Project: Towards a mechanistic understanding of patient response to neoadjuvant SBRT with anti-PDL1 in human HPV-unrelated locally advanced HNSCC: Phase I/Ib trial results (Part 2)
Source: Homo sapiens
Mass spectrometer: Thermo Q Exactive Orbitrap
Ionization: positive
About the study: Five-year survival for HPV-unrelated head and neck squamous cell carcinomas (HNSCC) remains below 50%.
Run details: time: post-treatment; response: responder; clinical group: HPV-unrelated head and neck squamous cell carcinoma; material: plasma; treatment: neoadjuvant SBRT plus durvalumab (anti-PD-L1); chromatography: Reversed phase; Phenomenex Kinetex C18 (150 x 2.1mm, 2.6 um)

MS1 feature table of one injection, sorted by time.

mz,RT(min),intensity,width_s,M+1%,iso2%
290.887,1.59,5.3e4,35,-,-
197.153,1.59,2.8e4,3,-,-
128.107,1.60,5.3e4,24,-,-
168.123,1.60,3.7e4,12,-,-
123.117,1.60,3.3e4,2,-,-
151.075,1.60,3.3e4,6,-,-
289.980,1.60,2.7e4,2,-,-
160.097,1.60,2.5e4,3,-,-
139.112,1.61,2.6e4,6,-,-
160.986,1.61,5.2e4,9,-,-
162.112,1.61,3.5e4,10,-,-
163.971,1.61,3.0e4,13,-,-
138.055,1.61,2.9e4,4,-,-
213.185,1.61,2.8e4,8,-,-
194.096,1.62,5.7e4,43,-,-
199.180,1.62,3.4e4,11,-,-
298.894,1.62,3.4e4,16,-,-
223.096,1.62,3.3e4,10,-,-
215.128,1.62,2.6e4,5,-,-
307.889,1.62,4.7e4,24,-,-
112.076,1.62,2.7e4,4,-,-
127.087,1.62,2.4e4,3,-,-
155.974,1.63,7.6e4,55,-,-
221.994,1.63,2.3e4,2,-,-
103.050,1.64,1.3e5,74,-,-
113.060,1.64,6.7e4,57,-,-
174.112,1.64,2.9e4,6,-,-
195.088,1.64,2.8e4,4,-,-
210.009,1.64,2.7e4,3,-,-
133.097,1.64,2.6e4,4,-,-
100.967,1.64,2.0e5,54,-,-
224.128,1.64,8.7e4,10,-,-
148.097,1.64,6.3e4,17,-,-
189.959,1.64,6.2e4,30,-,-
155.993,1.64,5.9e4,5,-,-
211.136,1.64,4.5e4,27,-,-
195.962,1.64,4.0e4,37,-,-
330.915,1.64,3.8e4,25,-,-
197.001,1.64,3.3e4,14,-,-
146.081,1.64,3.3e4,5,-,-
117.091,1.64,2.6e4,2,-,-
173.984,1.65,3.4e4,10,-,-
147.076,1.65,2.7e4,2,-,-
110.060,1.65,2.6e4,3,-,-
81.521,1.65,2.4e4,4,-,-
337.061,1.65,2.4e4,4,-,-
227.200,1.65,3.4e4,7,-,-
75.935,1.65,3.2e4,30,-,-
204.967,1.65,2.9e4,3,-,-
172.985,1.66,3.0e4,7,-,-
140.082,1.66,2.6e4,2,-,-
311.895,1.66,4.8e4,34,-,-
385.991,1.66,4.2e4,6,-,-
370.999,1.66,4.0e4,8,-,-
236.947,1.66,3.7e4,6,-,-
291.951,1.66,3.5e4,8,-,-
139.050,1.66,3.0e4,2,-,-
486.960,1.66,2.9e4,2,-,-
292.913,1.66,2.9e4,2,-,-
204.123,1.66,2.4e4,3,-,-
241.216,1.67,3.2e4,5,-,-
186.956,1.68,2.5e5,28,-,-
242.982,1.68,1.5e5,53,-,-
176.972,1.68,1.3e5,30,-,-
99.044,1.68,1.2e5,56,-,-
124.039,1.68,3.5e4,12,-,-
195.138,1.68,2.6e4,3,-,-
125.071,1.68,9.5e4,5,-,-
78.999,1.68,6.9e4,51,-,-
127.075,1.68,6.0e4,18,-,-
137.096,1.68,3.7e4,4,-,-
114.964,1.68,2.7e4,6,-,-
69.994,1.69,3.5e4,2,-,-
101.096,1.69,3.0e4,14,-,-
290.159,1.70,1.3e5,1,-,-
247.166,1.70,1.1e5,1,-,-
129.102,1.70,9.9e4,2,-,-
208.133,1.70,9.1e4,2,-,-
222.112,1.70,4.3e4,4,-,-
132.957,1.71,2.2e5,49,-,-
151.097,1.71,1.9e5,8,-,-
220.118,1.71,1.1e5,1,-,-
166.097,1.71,6.5e4,2,-,-
99.014,1.71,6.2e4,8,-,-
168.123,1.71,6.1e4,6,-,-
197.992,1.71,5.0e4,12,-,-
306.891,1.71,4.1e4,17,-,-
133.101,1.71,3.9e4,37,-,-
128.071,1.71,3.8e4,29,-,-
94.065,1.71,3.7e4,6,-,-
100.513,1.71,2.2e5,54,-,-
227.982,1.71,1.0e5,14,-,-
171.993,1.72,4.0e5,30,-,-
201.008,1.72,3.6e5,6,-,-
354.011,1.72,3.5e5,3,-,-
186.986,1.72,3.3e5,41,-,-
98.961,1.72,2.6e5,56,-,-
147.977,1.72,2.5e5,1,-,-
192.138,1.72,2.2e5,1,-,-
150.951,1.72,2.0e5,2,-,-
178.949,1.72,2.0e5,25,-,-
154.967,1.72,2.0e5,51,-,-
131.962,1.72,1.9e5,1,-,-
89.060,1.72,1.8e5,44,-,-
169.977,1.72,1.8e5,6,-,-
69.045,1.72,1.6e5,10,-,-
356.009,1.72,1.6e5,10,-,-
182.962,1.72,1.6e5,25,-,-
149.988,1.72,1.5e5,4,-,-
164.136,1.72,1.3e5,56,-,-
166.086,1.72,1.3e5,2,-,-
168.999,1.72,1.1e5,13,-,-
391.986,1.72,9.2e4,1,-,-
142.987,1.72,7.7e4,11,-,-
310.022,1.72,7.0e4,10,-,-
155.070,1.72,6.6e4,3,-,-
156.981,1.72,6.5e4,11,-,-
221.994,1.72,6.5e4,3,-,-
325.881,1.72,6.4e4,4,-,-
81.070,1.72,6.4e4,57,-,-
120.081,1.72,6.2e4,3,-,-
202.973,1.72,6.2e4,5,-,-
166.004,1.72,6.0e4,4,-,-
119.014,1.72,5.6e4,4,-,-
305.919,1.72,5.0e4,27,-,-
315.929,1.72,4.5e4,6,-,-
279.894,1.72,4.1e4,18,-,-
124.977,1.72,3.1e4,8,-,-
126.091,1.72,3.6e5,2,-,-
150.996,1.72,2.2e5,10,-,-
334.911,1.72,1.9e5,27,-,-
165.983,1.72,1.6e5,5,-,-
203.994,1.72,1.5e5,5,-,-
166.964,1.72,1.3e5,2,-,-
143.118,1.72,1.2e5,1,-,-
324.217,1.72,1.2e5,18,-,-
166.991,1.72,1.2e5,4,-,-
100.957,1.72,9.7e4,58,-,-
127.968,1.72,9.1e4,5,-,-
70.492,1.72,8.9e4,3,-,-
125.964,1.72,7.9e4,9,-,-
389.988,1.72,7.7e4,3,-,-
302.196,1.72,7.4e4,3,-,-
290.978,1.72,5.6e4,13,-,-
151.112,1.72,5.5e4,37,-,-
354.285,1.72,5.5e4,10,-,-
234.133,1.72,4.4e4,47,-,-
146.118,1.73,2.4e5,1,-,-
217.107,1.73,1.9e5,60,-,-
301.140,1.73,9.8e4,3,-,-
391.284,1.73,6.6e4,19,-,-
95.085,1.73,5.8e4,61,-,-
142.967,1.73,5.2e4,46,-,-
138.480,1.73,4.3e4,14,-,-
170.060,1.73,3.7e5,1,-,-
137.987,1.73,2.9e5,5,-,-
297.991,1.73,2.2e5,1,-,-
143.073,1.73,2.1e5,1,-,-
296.993,1.73,1.9e5,1,-,-
283.175,1.73,1.9e5,2,-,-
309.016,1.73,1.8e5,1,-,-
158.084,1.73,1.7e5,1,-,-
136.112,1.73,1.3e5,4,-,-
112.967,1.73,9.0e4,6,-,-
157.083,1.73,7.2e4,2,-,-
212.944,1.73,5.7e4,3,-,-
210.009,1.73,4.3e4,5,-,-
300.201,1.74,2.9e5,2,-,-
195.113,1.74,1.9e5,2,-,-
111.984,1.74,1.8e5,16,-,-
155.994,1.74,1.1e5,12,-,-
139.075,1.74,7.1e4,59,-,-
201.976,1.74,6.2e4,13,-,-
169.122,1.74,6.0e4,57,-,-
81.520,1.74,4.7e4,4,-,-
178.991,1.74,2.8e5,14,-,-
142.991,1.74,2.0e5,62,-,-
125.972,1.74,1.8e5,30,-,-
333.913,1.74,1.8e5,5,-,-
165.031,1.74,1.3e5,58,-,-
167.107,1.74,1.3e5,4,-,-
324.883,1.74,1.2e5,4,-,-
132.034,1.74,1.2e5,4,-,-
123.040,1.74,1.1e5,11,-,-
142.984,1.74,1.0e5,7,-,-
331.914,1.74,9.8e4,31,-,-
224.988,1.74,8.7e4,3,-,-
323.885,1.74,8.5e4,19,-,-
120.026,1.74,8.2e4,3,-,-
397.071,1.74,7.9e4,4,-,-
332.916,1.74,7.7e4,3,-,-
237.020,1.74,7.5e4,3,-,-
169.086,1.74,7.2e4,4,-,-
182.018,1.74,7.1e4,2,-,-
200.996,1.74,7.1e4,10,-,-
125.096,1.74,6.9e4,4,-,-
99.080,1.74,6.6e4,2,-,-
215.010,1.74,6.4e4,6,-,-
184.018,1.74,6.0e4,3,-,-
202.996,1.74,5.9e4,4,-,-
335.909,1.74,5.8e4,4,-,-
163.075,1.74,5.7e4,23,-,-
285.908,1.74,5.4e4,10,-,-
111.055,1.74,5.3e4,59,-,-
123.080,1.74,4.8e4,6,-,-
432.280,1.75,3.0e5,1,-,-
242.034,1.75,2.2e5,5,-,-
110.522,1.75,2.1e5,5,-,-
190.050,1.75,1.2e5,5,-,-
143.107,1.75,1.1e5,2,-,-
122.547,1.75,9.5e4,2,-,-
164.067,1.75,7.8e4,1,-,-
196.993,1.75,7.6e4,10,-,-
155.990,1.75,5.9e4,3,-,-
130.159,1.76,2.1e5,2,-,-
145.035,1.76,5.4e4,6,-,-
664.058,1.76,3.2e5,1,-,-
663.958,1.76,3.2e5,1,-,-
737.952,1.76,3.2e5,1,-,-
829.696,1.76,2.9e5,2,-,-
829.946,1.76,2.2e5,1,-,-
301.118,1.76,1.3e5,2,-,-
130.050,1.77,3.8e5,1,-,-
737.507,1.77,3.5e5,2,112,-
737.730,1.77,3.3e5,1,-,-
243.134,1.77,2.7e5,2,-,-
85.078,1.77,1.6e5,6,-,-
176.143,1.77,1.3e5,2,-,-
801.565,1.77,8.5e4,2,-,-
177.102,1.77,8.2e4,2,-,-
171.138,1.77,3.4e5,2,-,-
197.128,1.77,2.9e5,2,-,-
376.624,1.77,2.7e5,1,-,-
189.148,1.77,1.6e5,2,-,-
239.175,1.77,8.1e4,2,-,-
759.779,1.78,1.2e5,2,-,-
959.325,1.78,2.1e5,2,-,-
966.330,1.78,1.3e5,2,171,-
966.553,1.79,4.0e5,1,-,-
105.033,1.79,2.6e5,1,-,-
185.165,1.79,2.4e5,2,-,-
118.065,1.79,2.1e5,2,-,-
881.850,1.79,1.8e5,2,-,-
966.831,1.79,1.7e5,2,-,-
112.518,1.79,1.4e5,9,-,-
966.441,1.79,3.7e5,2,-,-
966.720,1.79,2.7e5,2,-,-
959.382,1.79,2.2e5,2,-,-
882.047,1.79,2.1e5,2,-,-
213.141,1.79,1.7e5,2,-,-
174.185,1.79,1.6e5,1,-,-
915.787,1.79,1.3e5,1,-,-
213.147,1.79,9.1e4,7,-,-
257.149,1.80,1.7e5,1,-,-
152.070,1.80,1.4e5,1,-,-
183.101,1.80,8.8e4,3,-,-
143.981,1.81,3.0e5,22,-,-
257.167,1.81,2.3e5,2,-,-
124.956,1.81,2.1e5,11,-,-
204.105,1.81,1.6e5,1,-,-
141.989,1.81,1.5e5,17,-,-
149.988,1.81,1.1e5,8,-,-
337.014,1.81,7.7e4,5,-,-
151.112,1.81,7.6e4,6,-,-
73.065,1.81,7.4e4,2,-,-
331.913,1.81,7.4e4,4,-,-
171.993,1.81,6.4e4,2,-,-
247.144,1.81,5.7e4,5,-,-
213.983,1.81,3.5e5,10,-,-
138.995,1.81,2.5e5,11,-,-
94.045,1.81,2.3e5,10,-,-
160.984,1.81,2.1e5,11,-,-
182.012,1.81,2.0e5,9,-,-
239.091,1.81,1.7e5,1,-,-
300.216,1.81,1.7e5,2,-,-
169.122,1.81,1.6e5,3,-,-
139.018,1.81,1.6e5,7,-,-
93.037,1.81,1.5e5,3,-,-
140.951,1.81,1.3e5,56,-,-
333.913,1.81,1.3e5,6,-,-
171.100,1.81,1.1e5,23,-,-
149.117,1.81,1.0e5,2,-,-
169.086,1.81,9.0e4,2,-,-
383.982,1.81,7.8e4,6,-,-
324.883,1.81,7.7e4,3,-,-
100.957,1.81,7.7e4,7,-,-
98.096,1.81,7.4e4,7,-,-
182.962,1.81,6.4e4,4,-,-
174.953,1.81,5.9e4,6,-,-
202.973,1.81,5.6e4,3,-,-
354.041,1.81,5.5e4,3,-,-
102.034,1.82,3.6e5,12,-,-
299.148,1.82,3.1e5,2,-,-
172.133,1.82,3.1e5,2,-,-
110.522,1.82,2.7e5,2,-,-
321.130,1.82,1.6e5,2,-,-
183.989,1.82,8.3e4,6,-,-
323.884,1.82,7.4e4,6,-,-
332.916,1.82,7.4e4,5,-,-
85.028,1.82,6.0e4,5,-,-
97.065,1.82,5.4e4,6,-,-
200.012,1.83,3.0e5,8,-,-
152.995,1.83,2.1e5,12,-,-
120.025,1.83,1.5e5,3,-,-
185.007,1.83,1.4e5,7,-,-
171.034,1.83,1.2e5,10,-,-
293.147,1.83,1.1e5,1,-,-
224.988,1.83,1.1e5,3,-,-
177.102,1.83,9.8e4,2,-,-
209.201,1.83,9.6e4,1,-,-
112.967,1.83,9.4e4,3,-,-
186.222,1.83,9.0e4,1,-,-
142.987,1.83,8.5e4,7,-,-
159.986,1.83,8.2e4,5,-,-
69.994,1.83,8.1e4,6,-,-
489.162,1.83,7.9e4,1,-,-
113.518,1.83,7.4e4,2,-,-
116.107,1.83,7.3e4,3,-,-
175.511,1.83,6.0e4,6,-,-
104.070,1.83,5.7e4,6,-,-
484.979,1.83,5.7e4,4,-,-
348.014,1.83,5.2e4,5,-,-
195.138,1.83,5.2e4,5,-,-
153.993,1.83,3.7e5,7,-,-
91.504,1.83,3.3e5,10,-,-
181.988,1.83,2.7e5,7,-,-
140.991,1.83,2.6e5,18,-,-
182.022,1.83,2.3e5,7,-,-
224.011,1.83,2.2e5,8,-,-
219.976,1.83,1.8e5,8,-,-
184.018,1.83,1.1e5,5,-,-
718.280,1.83,1.1e5,1,-,-
192.022,1.83,1.0e5,8,-,-
142.984,1.83,9.8e4,7,-,-
166.991,1.83,9.5e4,7,-,-
125.071,1.83,9.4e4,6,-,-
267.042,1.83,8.7e4,2,-,-
166.999,1.83,8.7e4,10,-,-
195.123,1.83,7.9e4,6,-,-
89.008,1.83,7.8e4,6,-,-
271.038,1.83,7.5e4,3,-,-
171.959,1.83,7.2e4,5,-,-
165.031,1.83,6.8e4,6,-,-
560.305,1.83,6.4e4,2,-,-
155.990,1.83,6.0e4,5,-,-
301.141,1.83,5.8e4,2,-,-
283.263,1.83,5.7e4,5,-,-
165.991,1.83,5.5e4,3,-,-
202.010,1.83,5.3e4,5,-,-
221.994,1.83,4.3e4,4,-,-
188.978,1.84,1.9e5,55,-,-
69.045,1.84,1.8e5,8,-,-
270.040,1.84,1.7e5,4,-,-
269.043,1.84,1.4e5,3,-,-
98.014,1.84,1.4e5,15,-,-
251.185,1.84,1.3e5,2,-,-
237.020,1.84,1.3e5,4,-,-
113.071,1.84,1.3e5,6,-,-
271.237,1.84,9.4e4,1,-,-
116.070,1.84,8.5e4,7,-,-
207.174,1.84,7.8e4,3,-,-
194.117,1.84,7.0e4,6,-,-
196.993,1.84,6.7e4,3,-,-
79.498,1.84,5.8e4,5,-,-
212.986,1.84,5.7e4,6,-,-
145.954,1.84,5.4e4,4,-,-
139.075,1.84,5.1e4,4,-,-
132.032,1.84,3.8e5,1,-,-
89.507,1.84,3.4e5,11,-,-
130.533,1.84,2.4e5,2,-,-
202.216,1.84,2.4e5,1,-,-
130.522,1.84,2.0e5,6,-,-
133.033,1.84,2.0e5,2,-,-
200.070,1.84,1.9e5,3,-,-
108.023,1.84,1.9e5,11,-,-
122.547,1.84,1.5e5,4,-,-
81.070,1.84,1.4e5,3,-,-
152.047,1.84,1.1e5,6,-,-
206.081,1.84,1.0e5,2,-,-
190.979,1.84,9.9e4,5,-,-
262.237,1.84,8.6e4,1,-,-
122.096,1.84,8.4e4,7,-,-
86.096,1.84,8.1e4,8,-,-
617.260,1.84,6.7e4,1,-,-
153.127,1.84,6.2e4,2,-,-
95.085,1.84,6.0e4,5,-,-
165.091,1.84,4.6e4,4,-,-
338.232,1.85,2.9e5,2,27,-
274.183,1.85,1.7e5,2,-,-
219.174,1.85,1.1e5,1,-,-
135.117,1.85,9.6e4,5,-,-
198.149,1.85,9.2e4,2,-,-
89.068,1.85,7.7e4,8,-,-
354.931,1.85,6.5e4,5,-,-
311.162,1.85,6.4e4,4,-,-
228.232,1.85,4.5e4,3,-,-
583.254,1.85,1.9e5,2,-,-
358.258,1.85,1.4e5,2,-,-
131.049,1.85,1.3e5,2,-,-
546.254,1.85,9.7e4,1,-,-
